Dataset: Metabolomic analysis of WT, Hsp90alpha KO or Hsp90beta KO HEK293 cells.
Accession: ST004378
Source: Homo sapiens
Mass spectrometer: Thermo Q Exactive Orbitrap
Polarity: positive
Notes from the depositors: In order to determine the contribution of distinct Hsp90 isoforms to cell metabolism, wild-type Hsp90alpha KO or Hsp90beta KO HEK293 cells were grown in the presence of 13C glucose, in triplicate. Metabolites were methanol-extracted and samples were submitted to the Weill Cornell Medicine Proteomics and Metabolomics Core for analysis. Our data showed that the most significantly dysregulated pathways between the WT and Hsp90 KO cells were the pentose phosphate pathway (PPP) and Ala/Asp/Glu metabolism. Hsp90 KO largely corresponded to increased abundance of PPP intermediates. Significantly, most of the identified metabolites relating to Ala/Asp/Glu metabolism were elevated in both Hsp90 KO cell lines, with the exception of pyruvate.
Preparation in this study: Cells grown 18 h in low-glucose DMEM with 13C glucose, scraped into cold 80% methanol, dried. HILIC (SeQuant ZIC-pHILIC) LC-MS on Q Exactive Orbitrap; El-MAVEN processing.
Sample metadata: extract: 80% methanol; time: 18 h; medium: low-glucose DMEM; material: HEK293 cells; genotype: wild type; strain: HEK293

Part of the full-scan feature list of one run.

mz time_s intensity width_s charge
81.045 289 1.5e6 22 -
232.154 291 1.1e7 27 1
136.062 310 5.7e5 22 1
81.045 313 1.4e6 7 -
74.096 313 4.1e5 50 -
83.060 317 1.7e6 9 -
102.128 321 3.2e6 30 -
227.125 325 7.0e5 12 1
114.066 326 1.1e7 16 1
136.048 326 1.5e6 16 1
102.128 327 3.3e6 15 -
74.096 327 4.4e5 14 -
218.138 341 5.9e7 20 1
124.087 341 7.5e5 8 -
83.060 343 3.0e6 15 -
158.117 343 1.3e6 18 1
240.120 343 6.5e5 19 -
128.953 344 4.6e5 52 -
124.087 348 7.0e5 73 -
102.128 353 3.3e6 8 -
81.045 358 1.3e6 17 -
102.128 366 3.5e6 17 -
83.060 372 1.6e6 9 -
178.086 374 6.5e5 18 1
74.096 383 5.4e5 34 -
262.165 385 7.1e5 16 1
166.078 385 4.5e5 7 -
166.093 386 5.9e5 14 -
166.092 386 4.7e5 14 -
95.060 386 4.0e5 5 -
207.113 388 6.6e5 15 -
234.077 388 6.0e5 32 1
190.086 388 3.9e5 14 1
369.112 388 3.8e5 11 -
166.086 389 7.7e7 15 1
120.081 389 5.5e6 15 1
210.050 389 1.9e6 18 1
81.045 389 1.2e6 9 -
83.060 390 2.7e6 9 -
118.086 394 6.1e5 61 -
74.096 394 5.5e5 10 -
81.045 397 1.4e6 22 -
108.081 397 8.4e5 54 -
133.099 397 3.7e5 6 -
114.091 399 8.9e5 70 -
204.123 400 7.2e7 16 1
86.096 400 7.5e6 7 -
226.105 400 5.3e5 16 1
83.060 401 3.0e6 15 -
173.128 401 1.7e6 13 1
132.096 401 8.2e5 8 -
342.169 401 7.0e5 13 1
132.108 401 3.9e5 15 -
132.106 402 8.9e5 13 -
105.042 402 5.3e5 45 -
133.099 402 4.8e5 11 1
132.097 404 9.4e5 8 -
130.086 404 3.9e5 23 -
271.096 404 3.8e5 18 -
86.096 405 7.6e6 11 1
176.066 405 7.6e5 15 -
186.112 406 5.1e5 16 1
114.091 408 7.8e5 5 -
176.139 410 1.8e6 16 1
119.090 410 1.7e6 9 1
165.051 410 7.6e5 122 -
118.086 411 3.1e7 16 1
140.068 412 2.4e6 11 1
264.081 413 8.4e5 19 1
137.046 416 4.9e5 18 -
483.193 416 4.4e5 11 1
299.091 416 4.1e5 19 1
220.118 417 1.8e7 16 1
242.099 417 1.3e7 16 1
83.060 417 2.7e6 12 -
74.096 417 6.3e5 23 -
202.107 417 5.8e5 16 1
461.210 417 4.1e5 10 1
86.096 418 9.4e6 10 -
389.159 420 5.5e5 16 -
104.070 420 4.7e5 50 -
108.081 422 9.4e5 19 -
74.096 422 5.9e5 5 -
102.128 423 4.7e6 68 -
212.095 423 1.2e6 154 -
248.149 423 4.7e5 15 1
132.102 424 1.4e8 17 1
133.105 424 1.0e7 17 1
86.096 424 9.9e6 11 1
342.170 424 7.9e5 13 1
80.049 424 4.8e5 50 -
81.045 427 1.2e6 4 -
198.087 427 8.3e5 12 1
114.091 427 8.1e5 71 -
133.099 427 4.5e5 11 1
132.106 428 8.9e5 16 -
95.060 431 4.2e5 242 -
171.076 435 5.9e5 15 1
178.086 438 7.0e5 15 1
74.096 443 6.2e5 18 -
83.060 444 2.1e6 13 -
249.061 447 6.9e5 15 1
334.159 447 5.5e5 12 1
356.141 447 3.9e5 11 1
205.097 448 1.0e7 15 1
188.070 448 6.1e6 15 1
83.060 449 2.2e6 33 -
74.096 449 6.1e5 6 -
150.058 450 4.6e7 14 1
133.032 450 5.8e6 14 1
151.061 450 2.7e6 12 1
104.053 450 8.9e5 12 1
194.022 450 6.4e5 16 1
81.045 451 1.1e6 31 -
322.156 453 5.0e5 14 1
74.096 455 6.2e5 5 -
141.066 456 1.3e6 11 1
300.174 456 6.2e5 21 1
165.051 459 1.0e6 37 -
102.128 460 4.8e6 29 -
74.096 460 6.1e5 10 -
88.112 460 4.4e5 47 -
165.051 468 1.0e6 33 -
222.005 468 3.9e5 23 -
74.096 476 6.5e5 14 -
80.049 478 4.8e5 40 -
118.078 480 5.7e6 5 1
72.081 480 2.4e6 16 1
312.122 480 4.3e5 11 1
118.086 482 4.2e7 15 1
119.089 482 2.4e6 15 1
108.081 483 1.2e6 61 -
70.065 484 2.2e6 7 -
116.066 484 7.7e5 10 -
116.074 484 6.8e5 16 1
117.074 485 1.0e7 16 1
102.128 485 6.0e6 26 -
83.060 485 1.7e6 17 -
74.096 485 7.3e5 15 -
368.166 485 6.2e5 8 1
384.143 485 5.7e5 10 1
253.115 485 4.1e5 11 1
310.107 485 3.9e5 11 1
116.071 486 1.5e8 16 1
170.092 486 2.0e6 20 1
132.102 486 1.9e6 5 -
138.052 486 1.1e6 11 1
255.065 486 5.7e5 16 1
157.097 486 3.8e5 12 1
160.034 488 1.0e6 18 1
124.087 488 6.0e5 15 -
116.075 489 1.3e6 13 1
116.067 489 1.0e6 10 -
132.102 491 1.9e6 5 -
398.123 491 6.2e5 10 1
117.068 493 4.8e5 11 -
324.086 494 4.6e5 12 1
108.081 496 1.2e6 27 -
141.066 497 7.7e5 16 1
303.056 497 4.3e5 15 1
174.014 500 7.0e5 17 1
83.060 506 2.0e6 14 -
74.096 507 8.8e5 25 -
81.045 509 1.0e6 16 -
117.074 509 8.5e5 10 -
182.048 510 3.7e5 21 1
162.112 512 6.7e7 15 1
160.133 514 5.1e6 12 1
102.128 514 5.1e6 9 -
83.060 514 2.5e6 17 -
81.045 514 1.1e6 59 -
184.094 514 5.1e5 13 -
104.107 515 5.6e6 4 -
162.118 515 4.0e5 12 -
146.117 516 1.3e7 13 1
132.102 516 1.4e6 9 -
147.121 516 1.1e6 13 1
211.069 516 5.5e5 26 1
104.107 519 1.4e7 7 1
265.111 519 4.2e6 12 1
226.045 519 1.0e6 18 1
165.051 519 9.1e5 26 -
105.110 519 7.8e5 7 1
122.081 520 4.0e6 18 1
74.096 520 8.1e5 12 -
144.102 521 8.6e5 15 1
182.081 522 4.1e7 16 1
136.076 522 5.0e6 16 1
165.054 522 4.5e6 15 1
165.051 522 9.9e5 6 -
234.077 522 6.6e5 41 1
123.044 522 6.4e5 16 1
147.044 522 6.3e5 15 1
222.055 523 1.5e6 73 1
132.102 523 1.3e6 57 -
74.096 523 7.4e5 52 -
206.077 523 5.1e5 75 -
367.081 523 4.9e5 14 1
86.096 525 2.2e6 5 -
192.024 525 1.2e6 32 1
173.092 525 5.4e5 12 1
105.042 525 4.6e5 149 1
102.128 526 5.5e6 7 -
86.096 528 4.0e6 13 -
100.112 528 4.7e5 14 1
130.159 530 3.7e6 293 -
139.050 533 6.0e5 15 1
241.049 533 5.7e5 68 -
181.028 535 2.9e6 193 -
165.051 535 1.0e6 35 -
170.092 536 1.5e6 14 1
157.061 540 5.7e5 15 1
232.118 540 4.4e5 18 1
104.071 541 1.1e6 46 -
175.108 541 5.9e5 14 1
205.068 546 1.2e6 17 1
102.128 551 5.5e6 13 -
385.128 551 2.5e6 15 1
127.050 551 5.8e5 13 1
390.145 551 4.9e5 17 1
407.110 553 6.3e5 15 1
166.053 560 6.8e6 13 1
210.017 560 5.8e5 14 1
188.035 562 2.5e6 13 1
132.067 568 3.4e6 5 -
133.074 568 1.2e6 5 -
132.067 570 4.7e6 12 -
154.059 572 5.0e6 17 1
280.092 572 1.5e6 9 1
176.041 572 5.3e5 10 -
170.032 572 4.0e5 27 -
120.065 573 4.7e5 6 -
258.110 575 5.3e6 16 1
133.074 575 3.1e6 7 -
83.060 575 2.3e6 5 -
389.179 575 7.3e5 12 1
102.128 578 5.6e6 24 -
132.073 578 2.2e6 24 -
124.087 578 6.4e5 509 -
525.285 579 3.5e6 10 1
132.071 579 2.6e6 23 -
90.055 579 1.4e6 8 -
132.083 579 1.1e6 24 -
678.336 579 7.1e5 12 1
656.354 579 6.3e5 10 1
809.405 579 5.8e5 11 1
787.423 579 4.2e5 7 1
416.197 580 1.1e6 16 1
547.268 580 5.4e5 14 -
394.215 580 3.8e5 12 1
132.077 581 3.4e8 13 1
102.055 581 1.2e6 5 -
263.146 582 3.8e7 14 1
133.074 582 4.0e6 8 -
130.159 582 3.8e6 6 -
83.060 582 2.4e6 11 -
264.143 582 7.1e5 14 -
133.080 584 1.6e7 24 1
285.128 584 2.2e6 18 1
108.081 584 1.2e6 74 -
132.086 584 4.3e5 18 -
136.048 585 1.3e6 24 -
132.085 585 5.6e5 23 -
114.066 585 5.2e5 16 -
154.059 586 4.8e6 10 -
260.135 586 8.5e5 10 1
145.984 586 3.7e5 10 -
90.055 587 9.3e6 6 -
132.082 587 2.5e6 22 -
121.069 587 2.5e6 7 1
93.065 587 9.9e5 6 -
74.060 588 2.3e6 10 1
120.065 590 5.8e7 14 1
129.066 590 1.1e7 14 1
130.159 590 3.8e6 26 -
102.055 590 3.6e6 8 -
121.069 590 2.4e6 4 1
108.081 590 1.3e6 6 -
287.146 590 5.8e5 12 -
156.069 590 4.5e5 8 -
90.055 591 1.1e7 6 1
164.029 591 1.1e6 10 -
132.101 591 1.0e6 26 -
200.040 591 5.8e5 10 -
396.128 591 5.6e5 8 1
161.092 591 4.2e5 16 -
156.077 592 7.0e7 17 1
178.059 592 3.9e6 10 1
110.071 592 1.6e6 14 1
93.065 592 1.3e6 10 -
80.049 592 5.9e5 93 -
88.112 592 5.8e5 172 -
102.055 593 3.2e6 10 -
121.069 593 2.1e6 8 -
146.092 593 1.7e6 6 -
114.091 593 1.0e6 135 -
157.074 593 7.5e5 17 -
125.071 594 5.9e5 255 -
291.021 596 4.6e5 8 -
156.082 596 4.0e5 16 -
269.039 597 1.6e6 10 1
247.057 598 2.5e6 11 1
146.092 598 1.9e6 8 1
130.050 598 5.5e5 4 -
83.060 599 2.1e6 6 -
344.088 599 1.5e6 8 1
356.077 599 5.6e5 10 1
196.073 599 4.5e5 14 -
365.105 600 5.0e6 8 1
110.027 602 1.0e7 14 1
322.106 602 6.1e6 13 1
92.016 602 4.3e5 13 -
452.143 603 8.6e5 8 1
235.041 603 8.1e5 12 -
102.128 604 5.8e6 8 -
485.070 605 3.8e5 11 -
128.018 606 2.6e6 6 1
83.060 606 2.4e6 6 -
81.045 606 1.1e6 89 -
132.102 606 1.1e6 22 -
132.073 606 6.2e5 6 -
147.076 608 2.0e8 4 -
130.050 608 9.5e7 4 1
84.044 608 2.1e6 4 -
118.086 608 9.5e5 14 -
361.182 608 9.5e5 9 1
349.117 608 9.1e5 7 1
229.118 608 4.7e5 14 1
184.073 608 3.8e5 17 -
129.066 609 2.4e6 7 1
108.081 609 1.3e6 129 1
74.096 609 7.9e5 12 -
462.181 609 5.9e5 12 -
251.123 609 5.6e5 11 -
270.128 609 5.5e5 12 -
218.102 609 5.4e5 8 -
773.076 609 4.5e5 19 1
306.085 609 4.0e5 8 -
522.120 609 3.9e5 12 -
126.022 610 6.9e7 14 1
102.128 610 6.8e6 46 -
167.048 610 4.7e6 14 1
251.036 610 3.8e6 13 1
143.049 610 2.4e6 13 -
83.060 610 2.3e6 8 -
101.071 610 1.9e6 6 1
130.044 610 1.3e6 9 -
501.066 610 8.5e5 11 1
147.067 610 7.6e5 13 -
626.080 610 6.2e5 9 -
432.171 610 6.1e5 12 -
360.149 611 1.1e7 13 1
325.112 611 9.2e5 11 1
145.049 611 6.6e5 12 -
127.039 611 6.1e5 13 -
785.077 611 5.6e5 11 -
376.051 611 5.4e5 13 -
130.043 611 5.4e5 9 -
783.080 611 5.1e5 11 -
127.021 611 5.1e5 14 -
147.082 612 3.0e6 15 -
147.081 612 2.9e6 14 -
149.080 612 2.8e6 16 1
130.055 612 1.5e6 16 -
147.086 612 8.3e5 13 -
180.086 612 5.9e5 20 -
130.058 612 4.1e5 7 -
147.070 613 2.8e6 8 -
130.054 613 1.5e6 15 -
131.047 613 6.6e5 15 -
713.066 615 6.1e6 18 1
84.044 615 4.6e6 5 1
282.118 615 3.0e6 21 1
130.045 615 1.4e6 16 -
285.047 615 4.0e5 18 -
721.054 615 3.9e5 17 -
147.076 616 4.4e8 14 1
148.079 616 2.9e7 15 1
171.076 616 1.5e7 16 1
711.069 616 4.9e6 18 1
148.073 616 3.7e6 15 1
709.072 616 2.6e6 18 1
118.086 616 1.8e6 8 -
444.056 616 6.5e5 14 -
383.122 616 6.2e5 18 -
707.075 616 6.1e5 18 -
552.059 616 4.3e5 15 -
192.934 616 4.3e5 14 -
130.050 617 2.0e8 15 1
288.138 617 6.5e6 21 -
80.049 617 6.8e5 38 1
167.679 617 4.5e5 9 -
523.047 617 4.2e5 20 -
115.817 617 4.0e5 9 -
287.135 617 4.0e5 21 -
84.044 618 4.9e6 15 -
338.050 618 1.5e6 18 -
340.047 618 1.3e6 19 -
336.053 618 7.8e5 18 -
179.040 618 6.5e5 19 -
